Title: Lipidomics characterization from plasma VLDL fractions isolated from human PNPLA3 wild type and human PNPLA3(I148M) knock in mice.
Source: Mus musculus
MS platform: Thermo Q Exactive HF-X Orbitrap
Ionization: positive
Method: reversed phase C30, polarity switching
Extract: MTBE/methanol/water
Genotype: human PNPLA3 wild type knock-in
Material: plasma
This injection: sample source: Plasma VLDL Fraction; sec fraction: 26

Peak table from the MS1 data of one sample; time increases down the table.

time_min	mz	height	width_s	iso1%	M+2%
14.20	571.462	3.3e5	357	-	-
14.20	344.228	2.9e5	8	-	-
14.20	399.308	2.6e5	11	-	-
14.20	795.571	2.3e5	8	-	-
14.20	271.227	2.1e5	12	-	-
14.20	275.117	2.0e5	8	-	-
14.20	665.461	1.8e5	4	-	-
14.20	323.145	1.5e5	9	-	-
14.21	392.313	2.9e5	12	-	-
14.21	211.093	2.3e5	195	-	-
14.21	354.336	2.2e5	6	-	-
14.21	363.310	2.1e5	9	-	-
14.21	213.087	1.9e5	7	-	-
14.21	770.690	1.8e5	4	-	-
14.21	339.345	1.7e5	4	-	-
14.21	667.663	1.7e5	9	-	-
14.23	408.309	7.6e5	9	21	-
14.23	269.065	2.9e5	67	-	-
14.23	259.140	2.2e5	84	-	-
14.23	406.329	2.2e5	11	-	-
14.23	255.181	2.1e5	7	-	-
14.23	254.094	2.1e5	12	-	-
14.23	269.172	2.0e5	6	-	-
14.23	232.155	1.9e5	57	-	-
14.23	313.162	1.9e5	4	-	-
14.23	294.155	1.9e5	7	-	-
14.23	207.124	1.9e5	28	-	-
14.23	325.198	1.7e5	10	-	-
14.23	494.476	1.5e5	5	-	-
14.24	214.216	4.3e5	25	-	-
14.24	376.319	3.5e5	13	-	-
14.24	680.580	3.2e5	13	-	-
14.24	413.266	3.1e5	17	-	-
14.24	747.524	2.9e5	6	-	-
14.24	705.639	2.7e5	16	-	-
14.24	740.578	2.3e5	6	-	-
14.24	751.634	2.1e5	5	-	-
14.24	214.130	2.1e5	10	-	-
14.24	310.235	2.0e5	5	-	-
14.24	705.591	2.0e5	8	-	-
14.24	243.156	1.8e5	26	-	-
14.24	517.257	1.7e5	9	-	-
14.24	237.134	1.7e5	7	-	-
14.24	707.492	1.7e5	6	-	-
14.24	535.502	1.6e5	6	-	-
14.24	339.177	1.5e5	7	-	-
14.25	685.436	4.0e5	11	-	-
14.25	299.110	2.7e5	12	-	-
14.25	251.150	2.4e5	24	-	-
14.25	350.298	2.0e5	4	-	-
14.25	743.678	2.0e5	9	-	-
14.25	336.326	1.9e5	16	-	-
14.25	679.635	1.8e5	10	-	-
14.25	212.149	1.8e5	10	-	-
14.25	240.145	1.8e5	7	-	-
14.25	415.303	1.7e5	10	-	-
14.25	231.093	1.7e5	28	-	-
14.25	522.508	1.6e5	5	-	-
14.25	265.238	1.6e5	9	-	-
14.27	789.612	7.1e5	14	-	-
14.27	634.541	6.0e5	6	43	-
14.27	730.664	3.2e5	8	-	-
14.27	562.520	2.8e5	5	-	-
14.27	814.536	2.5e5	4	-	-
14.27	859.762	2.5e5	7	-	-
14.27	215.125	2.1e5	9	-	-
14.27	747.664	1.9e5	4	-	-
14.27	668.618	1.7e5	6	-	-
14.27	229.166	1.6e5	8	-	-
14.27	497.424	1.5e5	11	-	-
14.29	628.500	3.5e5	210	-	-
14.29	688.521	2.8e5	12	-	-
14.29	353.155	2.8e5	98	-	-
14.29	584.501	2.7e5	4	-	-
14.29	537.395	2.6e5	4	-	-
14.29	253.128	2.4e5	11	-	-
14.29	226.951	1.8e5	7	-	-
14.29	269.161	1.6e5	5	-	-
14.29	437.360	1.6e5	6	-	-
14.29	338.218	1.5e5	5	-	-
14.30	796.584	5.2e5	10	98	-
14.30	785.689	3.0e5	9	-	-
14.30	255.085	2.9e5	74	-	-
14.30	241.129	1.8e5	6	-	-
14.30	512.301	1.7e5	11	-	-
14.31	702.539	4.4e5	16	45	-
14.31	279.106	2.4e5	25	-	-
14.31	281.122	2.1e5	7	-	-
14.31	876.759	2.0e5	18	-	-
14.31	202.144	2.0e5	12	-	-
14.31	726.611	1.9e5	10	-	-
14.31	325.161	1.8e5	25	-	-
14.33	808.078	3.0e5	10	-	-
14.33	317.157	2.7e5	5	-	-
14.33	532.439	2.3e5	6	-	-
14.34	894.553	4.2e5	9	-	-
14.34	283.080	3.1e5	33	-	-
14.34	820.622	2.8e5	8	-	-
14.34	364.342	2.0e5	11	-	-
14.34	301.162	1.9e5	12	-	-
14.34	256.087	1.6e5	9	-	-
14.36	424.778	7.5e5	12	54	-
14.36	374.303	2.2e5	16	-	-
14.36	732.549	1.9e5	10	-	-
14.37	854.639	7.8e5	7	43	-
14.37	829.574	7.2e5	6	89	-
14.37	848.558	7.1e5	8	54	-
14.37	810.161	3.8e5	9	230	-
14.37	224.874	3.5e5	14	-	-
14.37	948.643	3.1e5	6	-	-
14.37	968.559	2.9e5	12	86	-
14.37	242.035	2.6e5	25	-	-
14.37	811.167	2.4e5	5	-	-
14.37	719.650	2.1e5	9	-	-
14.37	771.610	2.1e5	11	-	-
14.37	432.281	2.0e5	23	-	-
14.37	557.446	1.9e5	13	-	-
14.37	809.747	1.9e5	6	-	-
14.37	381.149	1.8e5	19	-	-
14.39	790.686	9.0e5	33	33	-
14.39	811.022	4.8e5	10	50	-
14.39	906.608	4.8e5	8	57	-
14.39	996.714	2.4e5	9	-	-
14.39	482.807	2.3e5	12	-	-
14.39	817.575	2.3e5	8	-	-
14.39	339.139	2.1e5	12	-	-
14.39	208.142	1.7e5	6	-	-
14.39	226.130	1.6e5	9	-	-
14.39	208.147	1.5e5	4	-	-
14.40	900.571	5.6e5	10	52	-
14.40	810.411	3.9e5	9	155	-
14.40	775.695	1.9e5	19	-	-
14.40	204.117	1.8e5	36	-	-
14.42	796.621	3.0e5	19	-	-
14.42	745.693	2.9e5	48	-	-
14.42	341.193	1.6e5	11	-	-
14.43	770.606	4.0e5	17	-	-
14.43	537.536	4.0e5	13	48	-
14.43	306.272	2.6e5	22	-	-
14.43	785.689	2.4e5	7	-	-
14.43	759.673	2.3e5	10	-	-
14.43	205.145	2.2e5	10	-	-
14.43	363.310	2.0e5	8	-	-
14.43	223.070	2.0e5	6	-	-
14.43	717.615	1.9e5	11	-	-
14.43	253.128	1.8e5	9	-	-
14.45	718.538	4.7e5	8	48	-
14.45	469.393	2.6e5	9	-	-
14.45	559.517	2.6e5	7	-	-
14.45	680.578	2.5e5	6	-	-
14.45	735.637	2.3e5	8	-	-
14.45	300.202	2.1e5	13	-	-
14.45	269.172	1.8e5	4	-	-
14.45	214.130	1.7e5	11	-	-
14.45	210.179	1.6e5	7	-	-
14.45	214.180	1.6e5	19	-	-
14.46	241.202	2.5e5	26	-	-
14.46	299.110	2.3e5	9	-	-
14.46	215.125	2.0e5	8	-	-
14.46	276.119	2.0e5	5	-	-
14.46	392.313	1.8e5	5	-	-
14.46	415.303	1.5e5	8	-	-
14.48	1030.927	3.2e5	8	-	-
14.48	261.131	2.0e5	8	-	-
14.48	263.125	2.0e5	4	-	-
14.48	453.398	1.8e5	8	-	-
14.48	722.589	1.5e5	7	-	-
14.49	1041.930	9.2e5	8	-	-
14.49	1069.945	7.4e5	8	36	-
14.49	848.617	5.1e5	16	59	-
14.49	251.459	2.8e5	7	-	-
14.49	665.600	2.3e5	15	-	-
14.49	267.218	2.0e5	5	-	-
14.49	512.301	2.0e5	9	-	-
14.49	1085.958	1.9e5	12	-	-
14.49	294.155	1.5e5	7	-	-
14.50	1054.932	3.0e5	7	-	-
14.50	744.554	2.8e5	14	-	-
14.50	214.050	2.4e5	10	-	-
14.50	241.166	2.2e5	8	-	-
14.50	251.186	2.1e5	10	-	-
14.50	355.282	2.0e5	6	-	-
14.50	297.122	1.7e5	8	-	-
14.52	1158.012	9.2e5	8	79	37
14.52	1003.841	5.8e5	9	84	-
14.52	1096.971	3.8e5	6	106	69
14.52	815.620	3.2e5	19	-	-
14.52	245.963	3.1e5	9	-	-
14.52	1007.941	3.0e5	5	92	-
14.52	1113.969	2.9e5	6	-	-
14.52	411.351	2.4e5	11	-	-
14.52	251.717	1.8e5	7	-	-
14.52	251.710	1.8e5	7	-	-
14.52	251.466	1.7e5	7	-	-
14.52	279.181	1.5e5	8	-	-
14.53	998.886	2.9e5	9	92	-
14.53	260.135	2.7e5	9	-	-
14.53	1047.975	2.3e5	4	-	-
14.53	246.215	2.1e5	9	-	-
14.53	723.516	1.9e5	12	-	-
14.53	270.242	1.6e5	6	-	-
14.55	981.861	6.7e5	9	53	-
14.55	1051.971	5.3e5	11	65	-
14.55	818.076	3.2e5	5	-	-
14.55	232.154	1.9e5	6	-	-
14.55	246.221	1.8e5	9	-	-
14.55	533.541	1.8e5	9	-	-
14.56	821.084	2.8e5	10	-	-
14.56	245.971	2.3e5	10	-	-
14.56	265.091	2.2e5	38	-	-
14.58	412.778	8.7e5	9	38	-
14.58	810.092	5.9e5	9	-	-
14.58	945.569	2.4e5	11	-	-
14.58	513.419	2.1e5	13	-	-
14.58	252.144	1.8e5	15	-	-
14.58	209.154	1.6e5	13	-	-
14.58	301.491	1.5e5	8	-	-
14.59	876.569	6.3e5	11	75	-
14.59	786.175	3.1e5	3	-	-
14.59	615.488	2.8e5	218	-	-
14.59	786.215	2.7e5	7	-	-
14.59	839.570	2.6e5	8	-	-
14.59	301.488	1.9e5	13	-	-
14.59	309.228	1.9e5	11	-	-
14.61	824.555	8.2e5	9	48	-
14.61	787.007	6.0e5	10	47	-
14.61	870.553	5.5e5	12	-	-
14.61	830.638	5.4e5	8	51	-
14.61	1190.892	5.1e5	5	109	-
14.61	684.613	2.5e5	23	-	-
14.62	227.070	8.1e5	336	-	-
14.62	805.576	7.3e5	7	106	-
14.62	944.558	3.3e5	10	-	-
14.62	972.714	2.5e5	5	-	-
14.64	786.712	8.7e5	11	46	-
14.64	224.878	4.1e5	25	-	-
14.64	924.641	2.6e5	11	-	-
14.64	506.513	1.6e5	9	-	-
14.65	470.807	2.0e5	13	-	-
14.68	790.535	5.0e5	5	61	-
14.68	875.757	2.9e5	9	51	-
14.68	717.614	2.4e5	13	-	-
14.68	265.003	1.8e5	264	-	-
14.68	769.597	1.8e5	6	-	-
14.68	859.761	1.8e5	12	-	-
14.70	1003.842	2.3e5	17	-	-
14.70	723.514	1.6e5	9	-	-
14.71	820.615	1.9e5	12	-	-
14.71	701.583	1.6e5	4	-	-
14.71	280.176	1.6e5	10	-	-
14.71	381.150	1.6e5	26	-	-
14.71	409.255	1.5e5	6	-	-
14.72	725.689	3.6e5	8	61	-
14.72	230.248	2.2e5	113	-	-
14.72	223.070	2.0e5	34	-	-
14.72	637.625	1.7e5	60	-	-
14.74	647.559	5.4e5	11	47	-
14.74	760.666	3.5e5	26	-	-
14.74	814.716	2.8e5	11	69	-
14.74	560.525	2.8e5	11	-	-
14.74	743.678	2.3e5	35	-	-
14.74	730.665	2.2e5	7	-	-
14.74	726.612	2.2e5	38	-	-
14.74	748.524	1.9e5	18	-	-
14.74	740.579	1.6e5	16	-	-
14.74	293.172	1.5e5	10	-	-
14.74	1004.846	1.5e5	26	-	-
14.75	759.673	3.6e5	11	-	-
14.75	684.557	3.0e5	7	-	-
14.75	437.361	1.9e5	18	-	-
14.75	830.710	1.8e5	6	-	-
14.75	522.508	1.7e5	49	-	-
14.75	736.642	1.7e5	27	-	-
14.75	512.301	1.6e5	57	-	-
14.77	685.558	2.4e5	6	-	-
14.77	747.523	2.4e5	12	-	-
14.78	269.161	1.5e5	7	-	-
14.81	771.639	2.5e5	12	-	-
14.83	323.145	1.7e5	135	-	-
14.83	557.446	1.7e5	64	-	-
14.83	785.589	1.7e5	22	-	-
14.83	541.451	1.5e5	9	-	-
14.84	550.539	1.8e5	74	-	-
14.84	279.181	1.6e5	15	-	-
14.87	532.531	1.6e5	13	-	-
14.87	323.183	1.5e5	50	-	-
14.89	766.537	1.6e5	6	-	-
14.89	752.559	1.6e5	17	-	-
14.90	822.637	6.4e5	20	53	-
14.90	749.589	2.4e5	9	-	-
14.90	497.425	1.5e5	81	-	-
14.92	825.620	4.7e5	14	33	-
14.93	337.235	1.7e5	135	-	-
14.93	280.176	1.5e5	6	-	-
14.95	748.586	4.1e5	12	-	-
14.95	846.638	2.1e5	12	-	-
14.95	214.180	1.5e5	12	-	-
14.96	824.616	8.1e5	15	-	-
14.96	745.623	2.9e5	10	61	-
14.96	862.633	2.7e5	10	57	-
14.96	802.576	2.1e5	5	-	-
14.96	541.451	1.6e5	16	-	-
14.96	226.130	1.6e5	63	-	-
14.96	513.420	1.5e5	19	-	-
14.98	323.219	1.6e5	19	-	-
14.99	718.576	5.4e5	12	41	-
14.99	366.139	1.5e5	55	-	-
14.99	240.153	1.5e5	19	-	-
15.01	527.435	3.3e5	472	-	-
15.01	811.249	2.4e5	5	-	-
15.01	421.352	1.6e5	27	-	-
15.01	744.675	1.5e5	32	-	-
15.02	744.591	5.5e5	13	43	-
15.02	785.233	4.5e5	7	72	66
15.02	829.260	1.8e5	4	-	-
15.02	210.160	1.6e5	13	-	-
15.02	1041.929	1.5e5	13	-	-
15.04	203.150	4.5e5	13	-	-
15.04	659.605	2.0e5	64	-	-
15.04	252.145	1.7e5	146	-	-
15.04	679.636	1.7e5	7	-	-
15.04	751.633	1.5e5	16	-	-
15.04	432.281	1.5e5	132	-	-
15.05	337.104	7.8e5	338	-	-
15.05	203.156	2.5e5	10	-	-
15.05	203.401	2.0e5	10	-	-
15.07	735.638	2.6e5	32	-	-
15.07	309.228	1.6e5	26	-	-
15.07	231.159	1.5e5	66	-	-
15.08	798.543	2.4e5	8	51	-
15.08	740.579	1.6e5	13	-	-
15.08	265.202	1.6e5	67	-	-
15.10	241.202	3.5e5	329	-	-
15.10	202.144	1.5e5	66	-	-
15.11	797.658	3.5e5	10	55	-
15.12	227.187	2.7e5	73	-	-
15.12	231.120	1.5e5	36	-	-
15.15	277.069	1.6e5	63	-	-
15.18	226.174	5.3e5	381	-	-
15.20	790.615	4.8e5	14	54	-
15.20	660.557	3.1e5	6	51	-
15.20	343.154	1.6e5	33	-	-
15.21	794.607	7.9e5	13	53	-
15.21	267.157	1.7e5	64	-	-
15.23	288.922	1.9e5	179	-	-
15.33	770.570	3.0e5	7	53	-
15.33	703.542	1.9e5	13	-	-
15.35	772.621	4.2e5	20	47	-
15.38	800.557	2.2e5	6	-	-
15.38	823.641	1.7e5	22	-	-
15.40	384.347	1.9e5	221	-	-
15.41	245.172	1.8e5	50	-	-
15.50	770.606	2.0e5	11	-	-
15.55	822.599	1.6e5	9	-	-
15.56	315.123	1.5e5	80	-	-
15.58	610.541	2.3e5	6	-	-
15.58	452.358	1.6e5	29	-	-
15.59	641.512	2.0e5	5	-	-
15.59	297.203	1.7e5	134	-	-
15.59	232.155	1.7e5	69	-	-
15.61	636.557	6.7e5	6	48	-
15.64	780.591	1.6e5	4	-	-
15.65	1033.889	2.3e5	14	82	-
15.65	294.939	1.5e5	33	-	-
15.67	766.612	2.9e5	13	48	-
15.67	1011.907	2.8e5	13	62	47
15.68	807.636	1.5e5	5	-	-
15.70	614.551	3.2e5	6	39	-
15.70	636.533	3.0e5	5	-	-
15.71	457.277	1.6e5	67	-	-
15.75	862.633	9.2e5	12	59	-
15.75	774.630	2.0e5	10	-	-
15.77	728.559	6.2e5	8	49	-
15.77	776.556	2.0e5	7	-	-
15.79	816.640	2.7e5	10	-	-
15.81	658.625	6.3e5	10	38	-
15.81	641.598	4.3e5	10	49	-
15.81	1072.944	2.1e5	21	-	-
15.81	256.087	1.5e5	36	-	-
15.83	663.580	7.8e5	11	45	-
15.83	729.662	5.5e5	16	43	-
15.83	780.591	4.1e5	8	-	-
15.83	621.629	3.4e5	6	-	-
15.83	784.584	2.6e5	19	-	-
15.83	814.716	2.2e5	26	-	-
15.83	765.611	1.9e5	9	-	-
15.83	706.594	1.5e5	7	-	-
15.84	739.571	4.5e5	22	-	-
15.84	1042.930	1.9e5	15	-	-
15.86	1027.914	2.2e5	18	61	-
15.86	643.611	1.8e5	6	-	-
15.87	313.198	1.7e5	304	-	-
15.87	338.217	1.6e5	54	-	-
15.87	716.553	1.5e5	57	-	-
15.89	833.651	4.8e5	10	64	-
15.89	781.594	1.8e5	5	-	-
15.90	826.633	5.0e5	11	56	-
15.90	864.646	2.7e5	19	52	-
15.90	725.688	2.3e5	17	-	-
15.92	632.583	1.8e5	9	-	-
